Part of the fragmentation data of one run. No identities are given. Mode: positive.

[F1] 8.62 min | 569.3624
BEGIN PEAKS
183.078  16%
209.135  8%
215.108  8%
228.114  17%
239.186  8%
241.121  8%
243.138  13%
244.149  7%
264.925  8%
269.155  7%
283.165  78%
284.176  45%
285.186  100%
286.180  9%
END PEAKS

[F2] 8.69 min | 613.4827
BEGIN PEAKS
147.111  6%
251.179  16%
263.236  15%
299.963  4%
301.245  5%
303.229  16%
335.266  22%
337.317  3%
379.302  15%
393.172  12%
595.476  25%
596.885  10%
597.837  7%
613.477  100%
END PEAKS

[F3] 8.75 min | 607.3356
BEGIN PEAKS
305.138  6%
323.159  13%
323.266  2%
323.652  5%
589.333  14%
607.341  100%
END PEAKS

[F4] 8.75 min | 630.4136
BEGIN PEAKS
166.083  8%
179.084  12%
205.106  7%
208.092  11%
226.100  10%
228.116  9%
241.124  23%
248.144  18%
267.133  10%
283.165  100%
284.175  10%
425.932  9%
567.347  34%
630.417  10%
END PEAKS

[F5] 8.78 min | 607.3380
BEGIN PEAKS
227.124  18%
323.164  34%
323.221  13%
561.503  6%
589.332  10%
607.336  100%
END PEAKS

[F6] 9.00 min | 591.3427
BEGIN PEAKS
307.164  100%
307.902  4%
314.305  2%
325.182  6%
423.144  7%
591.338  60%
END PEAKS

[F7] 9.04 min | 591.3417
BEGIN PEAKS
306.158  14%
307.164  100%
END PEAKS

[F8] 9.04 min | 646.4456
BEGIN PEAKS
185.101  17%
205.103  14%
213.092  26%
255.176  20%
268.167  11%
283.168  100%
284.168  16%
284.229  21%
285.820  18%
286.146  13%
355.227  12%
473.257  23%
488.295  28%
583.380  12%
END PEAKS

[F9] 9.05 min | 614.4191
BEGIN PEAKS
255.173  21%
285.184  100%
297.172  8%
523.670  7%
529.061  6%
569.368  19%
581.145  16%
END PEAKS

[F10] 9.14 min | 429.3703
BEGIN PEAKS
137.099  26%
165.092  100%
173.124  38%
177.088  27%
177.110  24%
187.113  23%
191.101  23%
247.170  32%
317.253  40%
405.348  5%
END PEAKS

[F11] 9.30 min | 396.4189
BEGIN PEAKS
172.166  11%
173.171  6%
284.282  11%
390.074  2%
394.216  2%
396.416  100%
END PEAKS

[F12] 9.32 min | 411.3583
BEGIN PEAKS
97.101  15%
175.142  13%
229.165  16%
255.214  21%
411.354  100%
END PEAKS

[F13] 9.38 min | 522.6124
BEGIN PEAKS
227.198  17%
271.315  100%
END PEAKS

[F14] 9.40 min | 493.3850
BEGIN PEAKS
381.260  49%
493.379  100%
END PEAKS

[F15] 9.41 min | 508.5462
BEGIN PEAKS
340.168  6%
506.049  2%
508.552  100%
END PEAKS

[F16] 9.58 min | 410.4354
BEGIN PEAKS
410.376  12%
410.438  100%
410.481  18%
410.606  3%
END PEAKS

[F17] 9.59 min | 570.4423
BEGIN PEAKS
109.095  35%
124.099  27%
169.099  22%
195.110  21%
209.126  21%
209.155  21%
241.200  24%
241.281  3%
295.178  11%
408.333  8%
434.315  14%
570.436  100%
END PEAKS

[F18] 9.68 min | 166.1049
BEGIN PEAKS
99.065  4%
107.061  4%
124.086  100%
125.092  6%
126.057  4%
END PEAKS

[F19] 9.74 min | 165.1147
BEGIN PEAKS
95.046  8%
123.092  23%
124.089  32%
148.082  8%
165.113  100%
END PEAKS

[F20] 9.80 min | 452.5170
BEGIN PEAKS
452.514  100%
END PEAKS

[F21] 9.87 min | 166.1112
BEGIN PEAKS
80.949  7%
81.889  9%
107.059  6%
124.087  100%
125.083  28%
125.898  3%
130.885  3%
148.087  5%
149.095  6%
159.911  3%
END PEAKS

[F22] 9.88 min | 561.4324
BEGIN PEAKS
139.076  9%
187.147  14%
275.210  11%
339.274  7%
561.437  100%
END PEAKS

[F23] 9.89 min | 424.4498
BEGIN PEAKS
197.132  13%
385.132  12%
424.451  100%
END PEAKS

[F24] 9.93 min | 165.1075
BEGIN PEAKS
83.059  4%
123.934  2%
124.087  18%
148.090  13%
165.108  100%
END PEAKS

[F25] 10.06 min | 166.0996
BEGIN PEAKS
80.000  8%
84.047  7%
120.091  6%
123.092  9%
124.085  68%
125.069  12%
127.103  6%
162.988  5%
166.098  100%
END PEAKS

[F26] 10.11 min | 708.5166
BEGIN PEAKS
83.043  6%
327.079  32%
381.069  6%
383.141  61%
439.199  55%
495.267  100%
496.258  11%
551.328  31%
551.374  11%
552.333  14%
607.400  59%
663.460  95%
664.453  25%
708.516  78%
END PEAKS

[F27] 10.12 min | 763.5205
BEGIN PEAKS
98.093  27%
101.073  100%
101.275  6%
315.489  4%
763.526  13%
END PEAKS

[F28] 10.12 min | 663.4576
BEGIN PEAKS
251.070  9%
263.057  7%
327.079  37%
383.141  33%
439.205  43%
439.880  6%
440.226  6%
495.265  100%
495.336  7%
496.273  14%
551.335  77%
607.397  56%
608.400  18%
663.456  97%
END PEAKS

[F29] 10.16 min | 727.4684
BEGIN PEAKS
429.201  16%
686.443  100%
687.430  33%
END PEAKS

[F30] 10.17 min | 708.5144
BEGIN PEAKS
327.072  6%
383.147  24%
439.196  39%
495.268  43%
496.269  8%
551.328  46%
553.284  3%
607.393  43%
608.415  5%
663.460  100%
663.545  4%
664.072  4%
664.464  16%
708.521  78%
END PEAKS

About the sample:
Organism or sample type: Rosmarinus officinalis
MS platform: Maxis II qTOF
Study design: 3D molecular cartography of a rosemary plant, mapping metabolite distribution across plant zones and organs (leaf, stem, flower). Samples were taken from numbered zones of one plant, with solvent blanks included.
Method: Maxis II qTOF
Setting: plant zone 1
Material: stem
Study: Rosmarinus officinalis - Rosemary plant - 3D molecular cartography
Tags: Rosmary, 3d molecular cartography
